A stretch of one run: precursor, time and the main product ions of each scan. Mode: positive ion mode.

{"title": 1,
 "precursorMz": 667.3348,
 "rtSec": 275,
 "peaks": [[120.0817, 10], [173.1284, 100], [174.1295, 10], [201.1237, 45], [213.0859, 12], [284.1589, 11], [372.1850, 9], [428.2846, 39], [443.2495, 43], [444.2502, 11], [591.3526, 28], [592.3551, 11], [645.3412, 10], [665.0358, 12]]}

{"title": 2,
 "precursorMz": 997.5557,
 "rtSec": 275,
 "peaks": [[313.1530, 11], [475.2512, 10], [502.2017, 11], [582.2361, 16], [688.4156, 13], [842.4717, 10], [843.8747, 15], [868.4260, 10], [902.9828, 11], [928.9493, 12], [982.4491, 10], [995.4727, 18], [995.5574, 29], [997.5507, 100]]}

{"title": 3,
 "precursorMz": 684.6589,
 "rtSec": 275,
 "peaks": [[104.0530, 15], [120.0803, 45], [159.0928, 30], [166.0817, 26], [203.0631, 19], [229.1224, 20], [229.1539, 74], [247.1096, 100], [314.1768, 16], [342.2049, 18], [415.2461, 18], [571.2280, 22], [649.9624, 17], [672.7165, 16]]}

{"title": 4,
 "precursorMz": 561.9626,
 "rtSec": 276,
 "peaks": [[120.0801, 9], [159.0925, 100], [160.0931, 10], [166.0851, 9], [187.0872, 19], [188.0922, 9], [263.1364, 9], [276.1364, 10], [301.1533, 50], [302.1536, 22], [318.1788, 43], [401.1634, 10], [429.1571, 36], [430.1626, 14]]}

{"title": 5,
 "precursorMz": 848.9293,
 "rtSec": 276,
 "peaks": [[86.0948, 18], [159.1150, 29], [187.1075, 85], [188.1042, 16], [189.1247, 40], [255.1681, 20], [300.1911, 81], [301.1997, 17], [774.1257, 51], [774.3906, 47], [802.4105, 33], [802.9067, 26], [807.9949, 100], [848.9265, 31]]}

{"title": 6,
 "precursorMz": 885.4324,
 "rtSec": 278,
 "peaks": [[229.1517, 25], [326.2033, 16], [349.1500, 15], [363.1463, 16], [434.1900, 11], [620.3102, 14], [626.2749, 12], [627.2877, 11], [796.8771, 16], [803.4380, 11], [832.4141, 28], [881.7908, 14], [883.4600, 13], [885.4334, 100]]}

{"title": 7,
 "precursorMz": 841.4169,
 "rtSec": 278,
 "peaks": [[120.0837, 16], [229.1567, 21], [276.1165, 13], [347.1599, 23], [349.1428, 20], [350.1525, 16], [381.1821, 12], [440.2112, 21], [539.2779, 14], [704.3521, 13], [756.9052, 15], [838.6030, 16], [839.4418, 29], [841.4059, 100]]}

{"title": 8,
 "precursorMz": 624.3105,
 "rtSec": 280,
 "peaks": [[185.1644, 25], [213.1581, 20], [229.1521, 10], [243.1714, 7], [247.1106, 100], [248.1155, 12], [249.1064, 8], [259.2028, 7], [398.2103, 7], [438.2299, 12], [491.1892, 7], [589.9976, 6], [622.0304, 28], [622.2449, 9]]}

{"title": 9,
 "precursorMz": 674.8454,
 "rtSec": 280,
 "peaks": [[86.0966, 22], [120.0795, 38], [129.0995, 18], [136.0768, 20], [159.0907, 21], [173.1297, 17], [201.1220, 23], [229.1559, 17], [263.1408, 100], [332.2251, 18], [350.1336, 19], [487.2521, 18], [549.2198, 17], [668.9874, 18]]}

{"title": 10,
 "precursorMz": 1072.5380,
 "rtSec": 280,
 "peaks": [[229.1518, 13], [437.1792, 16], [505.2701, 16], [536.2569, 28], [607.2319, 12], [649.3322, 19], [778.3773, 35], [779.3715, 29], [843.3743, 15], [844.1112, 14], [941.4577, 20], [942.4314, 16], [1068.9888, 12], [1072.5359, 100]]}

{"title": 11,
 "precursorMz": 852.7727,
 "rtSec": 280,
 "peaks": [[233.1475, 20], [357.1554, 12], [516.1943, 12], [718.8561, 14], [771.4202, 11], [791.9266, 11], [807.9992, 100], [809.0007, 42], [844.3623, 12], [850.0662, 26], [850.2001, 14], [850.4413, 11], [850.9589, 25], [851.0356, 13]]}

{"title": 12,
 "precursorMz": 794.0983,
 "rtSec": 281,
 "peaks": [[229.1539, 32], [346.1207, 27], [407.7364, 87], [489.2656, 59], [545.8123, 25], [589.2985, 26], [645.3514, 39], [645.8528, 37], [701.8812, 100], [702.3799, 40], [702.8865, 27], [783.9116, 31], [792.4671, 38], [794.0996, 36]]}

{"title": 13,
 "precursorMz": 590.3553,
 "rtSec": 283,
 "peaks": [[185.1645, 12], [200.1389, 24], [201.1235, 29], [212.1021, 36], [228.1361, 22], [229.1168, 70], [325.1863, 19], [341.2156, 50], [342.2002, 86], [343.2030, 18], [425.2411, 18], [441.2728, 33], [442.2629, 100], [509.2727, 22]]}

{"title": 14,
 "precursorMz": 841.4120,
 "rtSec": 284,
 "peaks": [[187.0709, 6], [201.0907, 7], [276.1180, 16], [331.1365, 6], [347.1511, 11], [349.1544, 12], [448.2139, 14], [616.3425, 11], [703.8579, 7], [745.3765, 6], [796.8839, 13], [797.3892, 12], [797.8834, 7], [841.4105, 100]]}

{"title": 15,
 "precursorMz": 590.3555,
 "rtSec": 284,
 "peaks": [[200.1367, 41], [201.1228, 23], [212.1020, 37], [228.1350, 60], [229.1139, 34], [298.1765, 19], [325.1880, 24], [341.2177, 65], [342.2029, 100], [440.2798, 31], [441.2696, 37], [442.2657, 71], [443.2735, 19], [509.2774, 30]]}

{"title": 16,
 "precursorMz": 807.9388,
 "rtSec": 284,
 "peaks": [[214.1542, 11], [229.1541, 100], [231.1325, 12], [231.1613, 15], [243.1681, 10], [430.1792, 13], [437.2055, 9], [447.2082, 10], [537.2672, 13], [561.8268, 9], [640.6215, 10], [644.3267, 11], [727.1405, 11], [805.4211, 13]]}

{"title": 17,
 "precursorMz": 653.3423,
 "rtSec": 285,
 "peaks": [[129.1022, 28], [201.1239, 27], [212.1040, 25], [229.1521, 100], [231.1687, 51], [243.1341, 23], [329.1810, 22], [359.1725, 35], [442.2655, 100], [472.2584, 44], [509.2684, 25], [571.3251, 54], [572.3309, 27], [622.3428, 23]]}

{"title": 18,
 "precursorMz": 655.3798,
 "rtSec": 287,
 "peaks": [[212.1042, 26], [229.1523, 22], [246.0897, 56], [325.1844, 21], [359.1727, 73], [440.2881, 21], [442.2659, 84], [443.2645, 30], [458.2419, 23], [472.2561, 64], [543.3293, 23], [554.3021, 24], [571.3276, 100], [572.3300, 30]]}

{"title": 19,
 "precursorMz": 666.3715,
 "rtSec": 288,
 "peaks": [[227.1776, 23], [231.1679, 32], [246.0890, 95], [359.1770, 100], [360.1743, 34], [440.2849, 31], [442.2628, 74], [444.2639, 34], [458.2421, 23], [472.2603, 59], [571.3243, 99], [663.3597, 28], [664.3480, 23], [666.3669, 76]]}

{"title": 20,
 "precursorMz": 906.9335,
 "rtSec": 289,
 "peaks": [[169.1317, 12], [229.1532, 10], [246.0842, 7], [425.2759, 10], [458.2288, 8], [462.1847, 7], [486.2299, 17], [654.3574, 9], [682.3547, 45], [683.3607, 14], [770.3901, 8], [862.3867, 7], [904.4316, 10], [906.9323, 100]]}

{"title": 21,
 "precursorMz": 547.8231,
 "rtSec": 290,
 "peaks": [[86.1028, 16], [120.0795, 32], [183.1530, 23], [201.1242, 28], [213.1604, 25], [229.1537, 100], [230.1600, 17], [234.1230, 28], [262.1172, 16], [321.1729, 14], [405.1838, 16], [412.2704, 21], [469.2379, 25], [496.3082, 16]]}

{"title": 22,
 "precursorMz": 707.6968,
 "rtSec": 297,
 "peaks": [[120.0819, 69], [157.0621, 46], [174.0862, 44], [202.0831, 74], [229.1538, 100], [331.1394, 44], [349.1507, 50], [448.2111, 32], [660.3486, 37], [660.8580, 32], [703.6896, 43], [704.0236, 52], [704.3614, 95], [704.7106, 42]]}

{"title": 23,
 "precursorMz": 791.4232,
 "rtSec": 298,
 "peaks": [[120.0652, 10], [215.1382, 9], [221.1121, 9], [349.1546, 9], [613.3636, 9], [616.5240, 8], [651.3803, 10], [761.4012, 8], [761.9167, 16], [787.1639, 13], [787.7216, 8], [789.5505, 8], [789.7426, 52], [791.4223, 100]]}

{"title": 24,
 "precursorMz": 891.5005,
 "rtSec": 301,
 "peaks": [[201.0859, 73], [219.0952, 100], [220.0998, 19], [221.0757, 20], [300.1537, 27], [332.1821, 26], [385.2445, 18], [389.1981, 31], [637.8613, 21], [703.3974, 34], [809.4706, 27], [836.9543, 20], [868.4758, 20], [868.8210, 32]]}

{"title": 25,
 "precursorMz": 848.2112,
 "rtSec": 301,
 "peaks": [[173.1273, 31], [201.1219, 52], [205.1172, 17], [300.1899, 20], [339.1986, 27], [357.2081, 22], [443.3049, 19], [470.2904, 32], [747.3688, 16], [798.4220, 18], [798.6761, 21], [808.0015, 100], [845.4330, 16], [848.2137, 27]]}

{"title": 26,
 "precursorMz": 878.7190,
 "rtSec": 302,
 "peaks": [[227.1821, 35], [229.1555, 100], [265.1323, 29], [618.3015, 35], [712.3996, 32], [766.1512, 30], [766.4540, 32], [790.9245, 30], [797.7711, 32], [868.8326, 30], [873.5878, 31], [874.6039, 37], [875.9605, 36], [876.4924, 48]]}

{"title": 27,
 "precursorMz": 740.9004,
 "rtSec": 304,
 "peaks": [[129.1034, 17], [143.1187, 10], [201.1265, 11], [258.1125, 12], [415.2348, 11], [594.3546, 9], [607.3300, 12], [654.0262, 11], [670.8841, 9], [682.7089, 11], [693.1255, 10], [699.4229, 10], [714.7786, 11], [740.9009, 100]]}

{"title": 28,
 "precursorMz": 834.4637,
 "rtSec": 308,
 "peaks": [[120.0790, 12], [136.0744, 17], [322.1403, 14], [450.2363, 44], [451.2354, 20], [519.2203, 15], [563.3248, 20], [564.3178, 12], [662.4012, 17], [746.9216, 19], [775.4628, 18], [830.0515, 12], [832.4376, 17], [834.4684, 100]]}

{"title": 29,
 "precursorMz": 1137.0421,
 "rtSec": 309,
 "peaks": [[215.1352, 5], [330.1640, 6], [363.1564, 5], [487.2410, 6], [903.7662, 5], [1049.4944, 5], [1049.5398, 5], [1084.1621, 5], [1133.9330, 5], [1134.2294, 6], [1134.5538, 10], [1134.9053, 6], [1135.2791, 7], [1137.0422, 100]]}

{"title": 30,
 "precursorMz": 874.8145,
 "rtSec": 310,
 "peaks": [[236.1070, 14], [245.1298, 11], [690.1564, 15], [713.8713, 12], [794.6626, 13], [870.4669, 15], [871.1335, 52], [871.7917, 14], [871.9425, 12], [872.1351, 23], [872.4572, 18], [872.6375, 16], [873.2030, 12], [874.8134, 100]]}

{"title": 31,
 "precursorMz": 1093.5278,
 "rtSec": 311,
 "peaks": [[286.1830, 9], [526.2146, 11], [655.3345, 8], [861.1453, 12], [928.4435, 10], [1049.5156, 18], [1053.0437, 8], [1088.2361, 10], [1088.5181, 9], [1089.8365, 12], [1090.0377, 13], [1091.0229, 9], [1091.7639, 12], [1093.5170, 100]]}

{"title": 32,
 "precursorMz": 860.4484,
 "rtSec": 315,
 "peaks": [[216.0970, 28], [263.1373, 32], [267.1335, 52], [363.1696, 20], [381.1739, 100], [476.2564, 27], [494.2635, 36], [604.8133, 22], [777.9131, 91], [778.4094, 38], [851.4423, 34], [851.9459, 71], [852.4465, 39], [860.4555, 42]]}

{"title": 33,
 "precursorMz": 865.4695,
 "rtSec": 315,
 "peaks": [[120.1001, 7], [263.1412, 10], [267.1323, 9], [381.1761, 13], [476.2566, 14], [670.3707, 8], [670.8639, 10], [704.7249, 7], [806.4029, 7], [851.4327, 20], [851.9485, 25], [852.4575, 8], [860.4479, 8], [865.4703, 100]]}

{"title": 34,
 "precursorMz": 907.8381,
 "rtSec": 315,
 "peaks": [[159.0881, 9], [760.7559, 9], [793.4207, 9], [868.4764, 14], [880.2072, 9], [881.0718, 10], [882.9062, 9], [889.3622, 9], [890.4124, 10], [897.7253, 9], [898.2817, 12], [902.6467, 10], [905.1658, 17], [907.8478, 100]]}

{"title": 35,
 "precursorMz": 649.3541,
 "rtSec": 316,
 "peaks": [[86.0956, 26], [104.0515, 29], [136.0752, 15], [172.1168, 13], [187.1429, 12], [215.1392, 13], [217.1372, 100], [229.1520, 27], [231.1122, 11], [245.1309, 56], [470.2576, 11], [626.3389, 13], [644.5989, 20], [649.3539, 19]]}

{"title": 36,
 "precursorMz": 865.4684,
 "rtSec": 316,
 "peaks": [[86.0950, 8], [180.1059, 8], [263.1372, 11], [301.1345, 9], [370.2691, 9], [569.8055, 10], [745.3674, 8], [750.3771, 9], [774.0140, 9], [822.4113, 9], [831.4319, 10], [859.4661, 11], [861.6210, 11], [865.4684, 100]]}

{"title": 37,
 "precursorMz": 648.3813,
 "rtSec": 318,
 "peaks": [[104.0531, 13], [172.1141, 8], [217.1382, 23], [229.1547, 100], [230.1546, 16], [245.1296, 11], [287.1785, 9], [315.1664, 10], [428.2536, 9], [457.2802, 8], [470.2628, 19], [485.2702, 10], [598.3682, 11], [645.0931, 9]]}

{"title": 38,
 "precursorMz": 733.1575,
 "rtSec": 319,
 "peaks": [[120.0808, 29], [173.0894, 31], [201.0846, 22], [227.1739, 13], [254.1468, 15], [629.0913, 14], [695.9907, 14], [724.6292, 13], [727.0575, 15], [728.1650, 15], [728.6408, 15], [728.9077, 28], [729.1631, 19], [733.1519, 100]]}

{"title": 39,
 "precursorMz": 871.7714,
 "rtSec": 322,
 "peaks": [[175.0923, 5], [203.0863, 11], [260.1065, 8], [345.1958, 17], [346.1956, 5], [373.1883, 19], [374.1993, 3], [428.2303, 3], [504.2377, 8], [618.2763, 4], [660.3539, 4], [774.4127, 4], [831.4273, 4], [871.7716, 100]]}

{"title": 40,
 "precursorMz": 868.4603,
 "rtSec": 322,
 "peaks": [[143.1172, 11], [175.0869, 14], [203.0851, 32], [260.1056, 32], [345.1957, 65], [373.1876, 100], [374.1886, 17], [504.2314, 28], [601.2579, 12], [703.3771, 18], [775.4176, 13], [804.4211, 16], [865.7519, 11], [866.0963, 11]]}

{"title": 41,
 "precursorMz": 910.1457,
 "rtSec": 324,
 "peaks": [[249.1225, 18], [253.1171, 100], [366.2079, 17], [453.2346, 50], [566.3126, 18], [630.3278, 17], [721.8802, 17], [777.3557, 30], [777.9235, 44], [778.4286, 45], [864.4956, 25], [868.4543, 57], [868.9601, 38], [869.4645, 20]]}

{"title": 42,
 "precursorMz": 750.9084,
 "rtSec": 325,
 "peaks": [[182.0805, 100], [283.1299, 49], [403.1791, 17], [735.1518, 22], [735.3973, 49], [735.6575, 39], [736.1455, 14], [739.6594, 36], [739.9052, 58], [740.1602, 87], [740.4067, 30], [740.6638, 36], [747.6776, 19], [750.9069, 46]]}

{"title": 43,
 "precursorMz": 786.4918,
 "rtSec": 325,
 "peaks": [[120.0801, 18], [237.1238, 30], [284.1970, 15], [407.2330, 18], [583.3497, 14], [601.0726, 12], [601.1273, 19], [642.0858, 14], [648.4078, 22], [668.4600, 15], [718.8361, 12], [733.1805, 14], [761.5110, 19], [786.4888, 100]]}

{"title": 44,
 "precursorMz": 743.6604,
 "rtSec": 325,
 "peaks": [[86.1029, 10], [175.1158, 8], [182.0804, 33], [201.1234, 8], [237.1235, 10], [258.1441, 24], [283.1280, 53], [403.1862, 24], [429.2552, 10], [517.2781, 10], [719.7169, 10], [739.1646, 9], [741.6351, 8], [743.6669, 100]]}

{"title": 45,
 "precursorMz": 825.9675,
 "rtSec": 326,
 "peaks": [[262.1187, 12], [306.1478, 24], [390.1765, 15], [434.2415, 49], [435.2428, 11], [519.2184, 10], [547.3231, 42], [646.3980, 19], [738.9204, 17], [759.4742, 20], [760.4895, 14], [767.4203, 10], [779.3669, 20], [825.9653, 100]]}

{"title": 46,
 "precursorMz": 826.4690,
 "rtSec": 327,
 "peaks": [[129.1022, 17], [234.1217, 28], [262.1181, 25], [306.1474, 39], [390.1810, 37], [434.2405, 100], [519.2168, 16], [547.3273, 49], [548.3319, 21], [646.3978, 19], [673.4010, 17], [759.4809, 29], [779.3708, 12], [826.4692, 94]]}

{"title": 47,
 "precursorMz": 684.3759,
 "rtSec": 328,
 "peaks": [[132.0759, 10], [229.1315, 11], [254.1288, 28], [255.1076, 53], [272.1344, 100], [342.1375, 12], [359.1583, 17], [413.2481, 10], [463.1615, 13], [480.1904, 29], [593.3049, 11], [667.3455, 12], [681.3964, 15], [684.3742, 56]]}

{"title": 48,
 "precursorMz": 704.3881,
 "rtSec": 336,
 "peaks": [[93.0707, 7], [97.1125, 6], [195.0704, 6], [274.2710, 7], [466.2762, 15], [466.7647, 8], [543.1107, 6], [575.8317, 6], [612.8121, 6], [622.3177, 6], [671.3391, 10], [675.1562, 7], [695.6251, 7], [704.3871, 100]]}

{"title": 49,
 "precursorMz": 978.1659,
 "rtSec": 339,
 "peaks": [[140.1163, 8], [219.1452, 8], [230.1113, 100], [231.1188, 25], [267.1152, 9], [295.1322, 7], [621.2993, 8], [691.4193, 8], [722.1296, 8], [746.4395, 10], [863.4385, 13], [867.8328, 8], [928.9062, 8], [966.4941, 9]]}

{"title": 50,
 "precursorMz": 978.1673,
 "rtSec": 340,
 "peaks": [[230.1115, 100], [230.1613, 10], [487.3290, 10], [595.2393, 13], [655.9473, 13], [705.3163, 14], [765.0885, 10], [775.1365, 10], [776.4341, 16], [833.4852, 11], [861.1917, 11], [921.9735, 10], [922.0132, 11], [951.5168, 11]]}

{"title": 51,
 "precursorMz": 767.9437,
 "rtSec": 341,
 "peaks": [[187.1412, 25], [215.1411, 16], [237.1222, 19], [272.1559, 32], [375.2084, 16], [403.1973, 33], [506.3137, 18], [516.2836, 28], [517.2909, 16], [619.3916, 15], [649.8784, 27], [650.3848, 46], [723.4246, 19], [767.9380, 100]]}

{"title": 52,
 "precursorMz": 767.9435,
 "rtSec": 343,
 "peaks": [[187.1417, 47], [215.1385, 36], [237.1202, 15], [272.1591, 28], [375.2014, 15], [393.2241, 37], [403.1999, 36], [488.2919, 18], [516.2833, 35], [619.3857, 20], [649.8918, 18], [650.3898, 14], [732.4783, 13], [767.9427, 100]]}

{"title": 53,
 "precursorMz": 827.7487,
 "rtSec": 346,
 "peaks": [[136.0747, 74], [201.1239, 14], [253.1167, 100], [254.1182, 21], [265.1486, 15], [585.7575, 14], [667.2827, 28], [668.2632, 17], [717.3136, 26], [718.3201, 17], [738.0343, 16], [752.3353, 15], [809.3793, 18], [825.9615, 18]]}

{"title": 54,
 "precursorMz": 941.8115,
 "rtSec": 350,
 "peaks": [[84.0418, 36], [136.0744, 100], [171.1156, 36], [244.1369, 36], [253.1181, 94], [343.1989, 43], [533.7836, 32], [611.3669, 32], [691.3198, 37], [703.3921, 76], [848.3111, 35], [902.6954, 30], [923.4224, 34], [930.7374, 32]]}

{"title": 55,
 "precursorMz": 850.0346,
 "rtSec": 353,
 "peaks": [[129.1008, 8], [159.0918, 8], [331.2050, 9], [353.1564, 8], [483.2590, 8], [547.3259, 8], [680.7823, 10], [687.4261, 9], [776.7318, 10], [808.0011, 100], [808.3493, 9], [809.0023, 26], [828.0100, 8], [828.8354, 10]]}

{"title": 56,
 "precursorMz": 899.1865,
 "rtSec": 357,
 "peaks": [[227.1720, 9], [229.1551, 100], [230.1584, 33], [456.2655, 7], [470.2579, 8], [698.4008, 8], [767.4110, 6], [792.4432, 8], [824.4808, 9], [868.5068, 7], [869.5490, 7], [893.1698, 8], [893.4897, 9], [896.3533, 7]]}

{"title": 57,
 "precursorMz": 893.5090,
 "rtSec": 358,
 "peaks": [[157.0965, 10], [229.1548, 100], [230.1589, 24], [397.2740, 8], [512.2703, 8], [566.5461, 10], [585.3154, 13], [640.3525, 17], [753.4343, 8], [848.9544, 13], [849.4703, 10], [868.5165, 16], [889.8941, 9], [891.8400, 11]]}

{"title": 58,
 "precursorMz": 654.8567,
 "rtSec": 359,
 "peaks": [[101.0715, 66], [120.0797, 100], [187.1417, 51], [191.1159, 27], [215.1423, 29], [219.1127, 12], [276.1340, 13], [284.1243, 13], [338.6944, 12], [343.1963, 38], [447.1854, 17], [462.2445, 15], [560.2654, 13], [575.3323, 40]]}

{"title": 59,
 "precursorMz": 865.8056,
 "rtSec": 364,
 "peaks": [[225.1202, 11], [259.1017, 18], [344.2086, 17], [372.1841, 36], [520.5089, 19], [615.3030, 11], [639.7349, 11], [640.8836, 13], [649.8618, 14], [820.4533, 13], [860.1190, 13], [863.4423, 13], [863.4939, 11], [865.7997, 100]]}

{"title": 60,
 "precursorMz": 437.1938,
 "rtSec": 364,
 "peaks": [[123.0398, 10], [137.0885, 9], [162.0481, 9], [169.0406, 9], [176.1291, 11], [205.1218, 10], [226.1191, 10], [262.9449, 9], [267.1314, 9], [270.8629, 11], [275.1284, 9], [303.1182, 22], [399.0626, 8], [437.1886, 100]]}

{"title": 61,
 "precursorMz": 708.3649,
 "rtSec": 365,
 "peaks": [[171.0786, 20], [219.1319, 18], [223.0185, 22], [268.2172, 19], [269.2351, 9], [270.1460, 17], [280.2632, 52], [337.2520, 13], [420.2799, 9], [437.1908, 100], [438.1971, 17], [441.1475, 10], [537.3661, 16], [591.2810, 9]]}

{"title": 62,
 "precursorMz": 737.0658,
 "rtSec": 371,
 "peaks": [[136.0766, 39], [161.0915, 41], [243.1100, 41], [249.1584, 75], [277.1539, 100], [315.1294, 39], [332.1569, 45], [403.1933, 43], [437.1928, 68], [518.2946, 44], [595.8223, 58], [631.3808, 39], [645.3144, 54], [669.3505, 57]]}

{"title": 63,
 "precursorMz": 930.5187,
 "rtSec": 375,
 "peaks": [[86.1014, 5], [341.1459, 8], [342.1515, 5], [358.1719, 100], [359.1757, 19], [437.1996, 7], [471.2552, 4], [472.2704, 4], [513.2274, 5], [515.2374, 6], [516.3002, 9], [927.4926, 6], [928.5159, 4], [930.5139, 9]]}

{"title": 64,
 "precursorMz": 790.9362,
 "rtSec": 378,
 "peaks": [[147.0748, 20], [174.0840, 9], [202.0840, 12], [212.1019, 21], [259.1048, 14], [261.1203, 14], [341.1414, 29], [344.1935, 8], [358.1698, 100], [359.1774, 14], [372.1847, 25], [471.2527, 13], [605.5439, 17], [786.6823, 9]]}

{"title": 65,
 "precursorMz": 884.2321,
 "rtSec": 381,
 "peaks": [[173.0774, 5], [203.1177, 5], [212.1053, 5], [225.1178, 5], [229.1559, 7], [341.1425, 11], [358.1734, 100], [359.1786, 14], [471.2569, 11], [472.2590, 6], [487.2155, 6], [821.4574, 5], [861.1580, 6], [880.6832, 5]]}

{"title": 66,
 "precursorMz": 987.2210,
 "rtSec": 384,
 "peaks": [[114.9734, 3], [147.0765, 4], [341.1418, 9], [358.1710, 100], [359.1811, 13], [360.1771, 6], [405.9955, 3], [471.2574, 13], [471.2939, 4], [473.2594, 3], [516.3293, 3], [782.2509, 4], [922.0413, 3], [987.2169, 11]]}

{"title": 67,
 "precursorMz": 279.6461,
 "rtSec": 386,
 "peaks": [[104.1070, 14], [112.9909, 6], [124.9990, 60], [130.9981, 9], [136.9297, 7], [149.0129, 8], [162.9481, 9], [166.0636, 9], [181.0255, 16], [184.0728, 100], [185.0742, 7], [190.9632, 18], [216.9763, 26], [240.1018, 24]]}

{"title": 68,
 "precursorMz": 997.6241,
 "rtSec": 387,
 "peaks": [[184.0726, 38], [186.0743, 3], [362.2766, 4], [480.3293, 2], [482.3201, 8], [483.2393, 4], [502.3024, 4], [502.3366, 2], [520.3380, 100], [521.3416, 30], [522.3477, 4], [542.3220, 21], [543.3242, 8], [987.0460, 2]]}

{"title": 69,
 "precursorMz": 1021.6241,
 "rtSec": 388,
 "peaks": [[184.0723, 37], [361.2678, 3], [520.3387, 100], [521.3411, 23], [522.3435, 4], [542.3250, 7], [543.3192, 4], [544.3389, 3]]}

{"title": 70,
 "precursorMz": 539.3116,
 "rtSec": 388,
 "peaks": [[104.1083, 10], [146.9804, 64], [184.0721, 25], [240.0997, 12], [337.2039, 3], [337.2723, 50], [338.2744, 8], [359.2570, 7], [362.6684, 4], [371.6857, 3], [483.2468, 100], [484.2559, 11], [509.7701, 5], [539.3058, 10]]}

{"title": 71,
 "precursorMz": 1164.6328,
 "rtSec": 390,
 "peaks": [[184.0744, 27], [263.2335, 5], [361.2860, 5], [437.1905, 5], [479.2947, 4], [542.3248, 38], [543.3154, 5], [544.2628, 8], [544.3380, 100], [545.3433, 40], [566.3195, 17], [567.3314, 5], [786.8112, 4], [847.4907, 5]]}

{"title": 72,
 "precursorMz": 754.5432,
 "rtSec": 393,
 "peaks": [[87.0557, 3], [129.1057, 2], [147.1117, 4], [260.1966, 13], [268.2253, 8], [382.2689, 31], [383.2715, 10], [467.3582, 12], [468.3601, 4], [487.3236, 3], [495.3533, 16], [496.3575, 4], [542.3240, 2], [754.5430, 100]]}

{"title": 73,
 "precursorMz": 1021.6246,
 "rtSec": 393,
 "peaks": [[104.1063, 3], [104.1157, 3], [120.0921, 2], [184.0715, 4], [520.3384, 100], [521.3439, 37], [522.3469, 7], [542.3212, 20], [543.3207, 9], [544.3418, 14], [545.3357, 3], [566.3206, 5], [591.3130, 3], [934.1569, 3]]}

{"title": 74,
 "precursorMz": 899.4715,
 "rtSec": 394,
 "peaks": [[129.0996, 13], [132.0981, 19], [219.1336, 39], [451.1803, 17], [504.2115, 12], [520.3455, 15], [542.3207, 100], [543.3331, 12], [544.3340, 13], [566.3199, 38], [567.3188, 14], [717.8992, 18], [855.7690, 16], [856.0898, 12]]}

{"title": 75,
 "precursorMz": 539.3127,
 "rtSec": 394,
 "peaks": [[104.1071, 33], [146.9817, 5], [184.0743, 7], [337.2803, 4], [338.2744, 3], [439.2168, 2], [483.2465, 100], [484.2521, 9], [499.2154, 4], [502.3341, 6], [509.7716, 3], [539.3087, 8]]}

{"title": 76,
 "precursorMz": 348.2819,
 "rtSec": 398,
 "peaks": [[79.0549, 12], [123.0841, 8], [123.1199, 12], [140.1444, 13], [145.0508, 13], [191.0674, 9], [202.1061, 58], [246.0255, 8], [255.2312, 100], [278.0844, 8], [298.2428, 13], [298.7500, 8], [312.2891, 56], [324.2183, 18]]}

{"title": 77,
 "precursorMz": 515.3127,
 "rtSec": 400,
 "peaks": [[104.1079, 5], [146.9818, 51], [164.9904, 2], [184.0714, 6], [240.1000, 13], [241.0984, 2], [313.2726, 66], [314.2740, 7], [335.2526, 5], [359.6831, 4], [459.2462, 100], [478.2593, 6], [485.7713, 5], [515.3159, 23]]}

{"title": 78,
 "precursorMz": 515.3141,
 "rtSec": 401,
 "peaks": [[123.0838, 8], [140.0695, 12], [146.9816, 45], [164.9911, 7], [192.0616, 8], [207.0286, 8], [212.1376, 7], [269.1323, 7], [313.2709, 62], [314.2761, 8], [396.7001, 8], [459.2485, 100], [460.2538, 9], [479.3169, 7]]}

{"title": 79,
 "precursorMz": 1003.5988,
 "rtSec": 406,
 "peaks": [[339.2882, 100], [340.2917, 22], [480.3062, 47], [481.3109, 11], [482.3143, 2], [496.3362, 9], [497.3403, 3], [524.2973, 3]]}

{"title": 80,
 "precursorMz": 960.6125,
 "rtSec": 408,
 "peaks": [[339.2881, 100], [340.2920, 20], [341.2939, 2], [480.3066, 38], [481.3115, 9], [482.3113, 2]]}

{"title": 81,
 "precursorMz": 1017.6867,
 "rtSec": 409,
 "peaks": [[104.1066, 8], [184.0727, 60], [185.0725, 5], [478.3264, 3], [496.3387, 98], [497.3427, 28], [498.3361, 3], [505.3475, 3], [522.3533, 100], [523.3610, 22], [544.3307, 13], [545.3347, 5], [625.4513, 3], [1017.6854, 49]]}

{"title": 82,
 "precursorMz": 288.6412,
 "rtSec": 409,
 "peaks": [[104.1072, 15], [181.0284, 16], [184.0732, 51], [188.9154, 13], [196.9292, 13], [213.9580, 13], [214.9366, 20], [237.9940, 76], [240.1003, 100], [241.1038, 13], [256.0039, 78], [257.0021, 13], [272.9948, 14], [274.0110, 25]]}

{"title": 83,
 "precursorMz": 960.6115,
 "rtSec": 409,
 "peaks": [[104.1083, 7], [184.0733, 56], [299.1706, 5], [339.2928, 20], [442.3473, 7], [485.2625, 5], [522.3546, 100], [523.3566, 18], [524.3524, 5], [541.3301, 8], [544.3369, 27], [545.3396, 6], [802.4952, 6], [803.5190, 6]]}

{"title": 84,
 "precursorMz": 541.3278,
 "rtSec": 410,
 "peaks": [[86.0970, 4], [104.1081, 8], [146.9811, 35], [184.0717, 8], [240.0981, 17], [339.2881, 44], [340.2919, 7], [361.2694, 5], [372.1847, 7], [475.2080, 6], [485.2605, 100], [486.2661, 7], [511.7875, 4], [541.3275, 24]]}

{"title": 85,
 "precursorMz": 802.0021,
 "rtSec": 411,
 "peaks": [[184.0718, 13], [480.3203, 4], [485.2581, 11], [522.3531, 25], [523.3569, 9], [525.3115, 4], [541.3271, 13], [541.8253, 7], [544.3350, 100], [545.3389, 29], [546.3345, 4], [619.5143, 5], [799.3946, 4], [802.0018, 64]]}

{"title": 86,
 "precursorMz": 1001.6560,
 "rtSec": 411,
 "peaks": [[184.0724, 45], [185.0751, 2], [339.2871, 4], [480.3068, 6], [522.3533, 100], [523.3564, 27], [524.3602, 4], [544.3350, 2]]}

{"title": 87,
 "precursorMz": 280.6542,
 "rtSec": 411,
 "peaks": [[86.0969, 44], [125.0009, 34], [136.9322, 41], [154.9439, 32], [162.9460, 14], [172.9517, 16], [180.9550, 18], [181.0242, 16], [184.0730, 56], [190.9637, 100], [192.9564, 31], [210.9718, 15], [216.9747, 22], [228.9767, 42]]}

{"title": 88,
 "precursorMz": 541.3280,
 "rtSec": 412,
 "peaks": [[86.0988, 4], [97.1034, 4], [146.9818, 39], [164.9950, 4], [184.0708, 7], [267.1304, 3], [339.2920, 57], [340.2919, 16], [361.2713, 16], [475.2182, 5], [485.2652, 100], [486.2628, 9], [523.8278, 4], [541.3231, 6]]}

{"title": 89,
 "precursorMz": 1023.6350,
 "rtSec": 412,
 "peaks": [[184.0746, 24], [459.2515, 9], [480.2998, 12], [481.3098, 8], [485.2609, 18], [502.2933, 14], [522.3552, 26], [523.3561, 11], [544.3351, 100], [545.3404, 37], [546.2831, 10], [546.3497, 12], [547.2834, 11], [547.3489, 8]]}

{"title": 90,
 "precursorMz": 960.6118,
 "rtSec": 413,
 "peaks": [[339.2884, 35], [340.2920, 8], [419.2563, 3], [462.2973, 20], [463.2989, 6], [480.3062, 100], [481.3111, 28], [482.3120, 5]]}

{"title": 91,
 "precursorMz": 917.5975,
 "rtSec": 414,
 "peaks": [[308.2936, 4], [339.2889, 46], [340.2903, 11], [419.2575, 5], [438.2967, 60], [439.3045, 11], [440.3018, 4], [462.2975, 29], [463.3018, 7], [480.3061, 100], [481.3105, 20], [482.3578, 74], [483.3594, 8], [544.3392, 8]]}

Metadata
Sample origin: Homo sapiens
Acquired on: maXis
Preparation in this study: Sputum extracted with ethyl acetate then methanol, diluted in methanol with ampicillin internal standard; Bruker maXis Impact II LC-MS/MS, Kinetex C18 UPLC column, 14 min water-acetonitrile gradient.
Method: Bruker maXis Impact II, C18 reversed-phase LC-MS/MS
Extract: ethyl acetate and methanol
Clinical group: cystic fibrosis
Material: sputum
Title: Longitudinal CF Sputum Samples
Repository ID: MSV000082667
